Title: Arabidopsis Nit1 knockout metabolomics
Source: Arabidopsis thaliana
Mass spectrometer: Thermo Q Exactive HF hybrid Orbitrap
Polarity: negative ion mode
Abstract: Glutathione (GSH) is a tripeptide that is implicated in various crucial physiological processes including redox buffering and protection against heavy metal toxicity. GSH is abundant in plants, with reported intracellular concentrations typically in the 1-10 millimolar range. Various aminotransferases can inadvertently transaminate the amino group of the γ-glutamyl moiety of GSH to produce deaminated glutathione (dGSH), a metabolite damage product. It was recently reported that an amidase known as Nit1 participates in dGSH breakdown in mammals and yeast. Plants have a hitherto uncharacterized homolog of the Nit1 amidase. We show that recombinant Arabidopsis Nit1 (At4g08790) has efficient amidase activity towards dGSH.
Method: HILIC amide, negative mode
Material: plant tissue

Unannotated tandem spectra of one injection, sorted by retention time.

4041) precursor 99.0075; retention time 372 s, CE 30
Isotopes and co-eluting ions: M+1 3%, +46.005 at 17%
| m/z | rel. int. |
|---|---|
| 71.013 | 100 |
| 99.008 | 12 |

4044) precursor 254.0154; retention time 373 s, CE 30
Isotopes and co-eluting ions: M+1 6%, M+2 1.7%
| m/z | rel. int. |
|---|---|
| 61.987 | 100 |

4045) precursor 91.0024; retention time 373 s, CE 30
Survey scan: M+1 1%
| m/z | rel. int. |
|---|---|
| 53.487 | 92 |
| 55.411 | 94 |
| 74.384 | 85 |
| 76.794 | 100 |
| 80.032 | 96 |

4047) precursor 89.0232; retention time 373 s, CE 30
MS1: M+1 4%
| m/z | rel. int. |
|---|---|
| 51.871 | 16 |
| 52.136 | 17 |
| 59.013 | 100 |
| 63.038 | 16 |
| 86.638 | 17 |
| 89.023 | 74 |

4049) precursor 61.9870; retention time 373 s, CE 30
| m/z | rel. int. |
|---|---|
| 61.987 | 100 |

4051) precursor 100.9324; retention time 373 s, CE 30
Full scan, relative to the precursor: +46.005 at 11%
| m/z | rel. int. |
|---|---|
| 59.012 | 5 |
| 59.994 | 3 |
| 73.028 | 7 |
| 100.932 | 100 |

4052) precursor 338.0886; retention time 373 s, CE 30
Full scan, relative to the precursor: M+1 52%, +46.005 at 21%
| m/z | rel. int. |
|---|---|
| 131.037 | 3 |
| 132.044 | 62 |
| 175.027 | 14 |
| 176.035 | 100 |
| 338.089 | 16 |

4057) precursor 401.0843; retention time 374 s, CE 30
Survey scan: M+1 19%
| m/z | rel. int. |
|---|---|
| 61.987 | 100 |
| 239.083 | 2 |
| 281.093 | 4 |
| 313.119 | 3 |

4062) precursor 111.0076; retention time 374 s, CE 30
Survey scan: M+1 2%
| m/z | rel. int. |
|---|---|
| 50.972 | 5 |
| 55.018 | 26 |
| 83.013 | 100 |
| 107.983 | 5 |
| 111.008 | 26 |

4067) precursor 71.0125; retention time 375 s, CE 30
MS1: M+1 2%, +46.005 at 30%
| m/z | rel. int. |
|---|---|
| 52.832 | 3 |
| 53.002 | 5 |
| 63.153 | 2 |
| 68.997 | 3 |
| 71.013 | 100 |

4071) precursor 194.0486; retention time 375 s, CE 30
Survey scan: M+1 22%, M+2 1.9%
| m/z | rel. int. |
|---|---|
| 79.956 | 8 |
| 106.980 | 1 |
| 194.049 | 100 |

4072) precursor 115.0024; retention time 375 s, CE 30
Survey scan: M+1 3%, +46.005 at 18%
| m/z | rel. int. |
|---|---|
| 58.188 | 20 |
| 66.004 | 22 |
| 71.013 | 100 |
| 99.409 | 20 |
| 100.674 | 19 |
| 108.594 | 21 |

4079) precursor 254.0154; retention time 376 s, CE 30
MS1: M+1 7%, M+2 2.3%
| m/z | rel. int. |
|---|---|
| 61.987 | 100 |
| 142.998 | 1 |
| 212.843 | 3 |

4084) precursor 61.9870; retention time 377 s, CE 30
| m/z | rel. int. |
|---|---|
| 61.987 | 100 |

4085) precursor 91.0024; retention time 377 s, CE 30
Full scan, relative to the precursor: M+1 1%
| m/z | rel. int. |
|---|---|
| 69.160 | 90 |
| 78.515 | 100 |

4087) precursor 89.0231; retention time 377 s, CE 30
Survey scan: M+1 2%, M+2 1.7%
| m/z | rel. int. |
|---|---|
| 51.028 | 17 |
| 52.964 | 17 |
| 59.013 | 100 |
| 89.024 | 77 |

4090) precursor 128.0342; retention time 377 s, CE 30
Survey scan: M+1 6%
| m/z | rel. int. |
|---|---|
| 82.029 | 2 |
| 128.034 | 100 |

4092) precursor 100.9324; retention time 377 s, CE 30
| m/z | rel. int. |
|---|---|
| 59.012 | 5 |
| 73.029 | 7 |
| 88.122 | 4 |
| 100.932 | 100 |

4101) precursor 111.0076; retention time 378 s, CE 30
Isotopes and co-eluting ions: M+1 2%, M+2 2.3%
| m/z | rel. int. |
|---|---|
| 55.018 | 25 |
| 56.830 | 5 |
| 75.394 | 5 |
| 77.842 | 5 |
| 83.013 | 100 |
| 111.008 | 21 |

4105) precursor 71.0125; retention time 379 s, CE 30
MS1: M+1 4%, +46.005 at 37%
| m/z | rel. int. |
|---|---|
| 50.224 | 2 |
| 53.002 | 10 |
| 63.220 | 2 |
| 68.997 | 2 |
| 71.013 | 100 |

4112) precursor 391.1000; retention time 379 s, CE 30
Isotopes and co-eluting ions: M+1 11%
| m/z | rel. int. |
|---|---|
| 61.987 | 100 |

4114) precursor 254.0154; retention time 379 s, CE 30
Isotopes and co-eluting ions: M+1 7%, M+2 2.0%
| m/z | rel. int. |
|---|---|
| 61.987 | 100 |
| 212.845 | 3 |

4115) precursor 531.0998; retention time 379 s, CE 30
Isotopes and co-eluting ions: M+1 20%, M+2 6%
| m/z | rel. int. |
|---|---|
| 61.987 | 57 |
| 71.013 | 10 |
| 115.002 | 5 |
| 149.024 | 2 |
| 164.047 | 10 |
| 179.071 | 2 |
| 208.037 | 2 |
| 223.061 | 100 |

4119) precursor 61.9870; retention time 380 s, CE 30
| m/z | rel. int. |
|---|---|
| 61.987 | 100 |

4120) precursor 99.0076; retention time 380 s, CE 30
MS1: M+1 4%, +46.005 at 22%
| m/z | rel. int. |
|---|---|
| 54.980 | 3 |
| 71.013 | 100 |
| 78.964 | 4 |
| 99.008 | 7 |

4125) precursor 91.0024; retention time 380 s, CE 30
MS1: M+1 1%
| m/z | rel. int. |
|---|---|
| 68.093 | 100 |

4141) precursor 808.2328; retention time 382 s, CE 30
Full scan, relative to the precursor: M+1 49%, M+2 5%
| m/z | rel. int. |
|---|---|
| 71.013 | 11 |
| 115.002 | 5 |
| 149.023 | 3 |
| 164.047 | 17 |
| 179.070 | 2 |
| 208.037 | 4 |
| 223.061 | 100 |
| 339.073 | 3 |

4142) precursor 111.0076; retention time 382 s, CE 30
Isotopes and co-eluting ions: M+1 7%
| m/z | rel. int. |
|---|---|
| 55.018 | 31 |
| 58.751 | 5 |
| 61.253 | 4 |
| 61.682 | 5 |
| 83.013 | 100 |
| 111.007 | 21 |

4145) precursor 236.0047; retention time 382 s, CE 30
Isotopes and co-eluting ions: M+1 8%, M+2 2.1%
| m/z | rel. int. |
|---|---|
| 61.987 | 100 |
| 142.998 | 11 |
| 173.008 | 1 |

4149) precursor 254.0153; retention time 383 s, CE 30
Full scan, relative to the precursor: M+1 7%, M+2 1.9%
| m/z | rel. int. |
|---|---|
| 61.987 | 100 |
| 212.853 | 2 |

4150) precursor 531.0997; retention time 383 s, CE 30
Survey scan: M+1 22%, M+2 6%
| m/z | rel. int. |
|---|---|
| 61.987 | 36 |
| 71.013 | 10 |
| 115.003 | 4 |
| 149.024 | 3 |
| 164.047 | 15 |
| 179.070 | 3 |
| 208.037 | 3 |
| 223.061 | 100 |
| 339.073 | 2 |

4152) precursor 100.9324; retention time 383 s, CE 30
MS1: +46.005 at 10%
| m/z | rel. int. |
|---|---|
| 59.013 | 4 |
| 73.028 | 8 |
| 74.053 | 4 |
| 100.932 | 100 |

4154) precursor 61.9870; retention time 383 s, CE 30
| m/z | rel. int. |
|---|---|
| 61.987 | 100 |

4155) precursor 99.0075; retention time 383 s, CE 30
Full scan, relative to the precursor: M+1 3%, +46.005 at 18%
| m/z | rel. int. |
|---|---|
| 71.013 | 100 |
| 78.965 | 5 |
| 99.008 | 9 |

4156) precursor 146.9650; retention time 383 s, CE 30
| m/z | rel. int. |
|---|---|
| 59.013 | 4 |
| 61.987 | 100 |
| 67.325 | 3 |
| 72.541 | 3 |
| 85.029 | 8 |
| 102.263 | 4 |
| 114.801 | 3 |

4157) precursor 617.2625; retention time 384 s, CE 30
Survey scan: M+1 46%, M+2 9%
| m/z | rel. int. |
|---|---|
| 110.060 | 5 |
| 120.081 | 83 |
| 121.052 | 5 |
| 122.060 | 51 |
| 146.060 | 3 |
| 152.070 | 6 |
| 164.071 | 13 |
| 180.783 | 3 |
| 226.243 | 4 |
| 243.151 | 6 |
| 255.114 | 6 |
| 265.135 | 16 |
| 266.143 | 22 |
| 267.117 | 9 |
| 267.151 | 32 |
| 268.124 | 5 |
| 285.127 | 4 |
| 287.141 | 32 |
| 301.772 | 3 |
| 310.133 | 5 |
| 311.142 | 4 |
| 376.204 | 6 |
| 388.203 | 36 |
| 406.217 | 4 |
| 420.191 | 7 |
| 432.195 | 26 |
| 450.203 | 85 |
| 451.213 | 8 |
| 543.257 | 5 |
| 555.262 | 23 |
| 573.273 | 100 |

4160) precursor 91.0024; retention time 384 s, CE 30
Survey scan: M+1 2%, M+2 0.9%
| m/z | rel. int. |
|---|---|
| 51.087 | 83 |
| 57.790 | 100 |

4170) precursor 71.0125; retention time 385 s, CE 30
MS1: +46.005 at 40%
| m/z | rel. int. |
|---|---|
| 52.637 | 2 |
| 53.002 | 10 |
| 71.013 | 100 |

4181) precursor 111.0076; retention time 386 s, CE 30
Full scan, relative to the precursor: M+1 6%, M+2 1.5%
| m/z | rel. int. |
|---|---|
| 55.018 | 22 |
| 66.099 | 6 |
| 83.013 | 100 |
| 111.008 | 9 |

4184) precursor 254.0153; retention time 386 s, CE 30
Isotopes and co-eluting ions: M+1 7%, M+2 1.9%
| m/z | rel. int. |
|---|---|
| 61.987 | 100 |
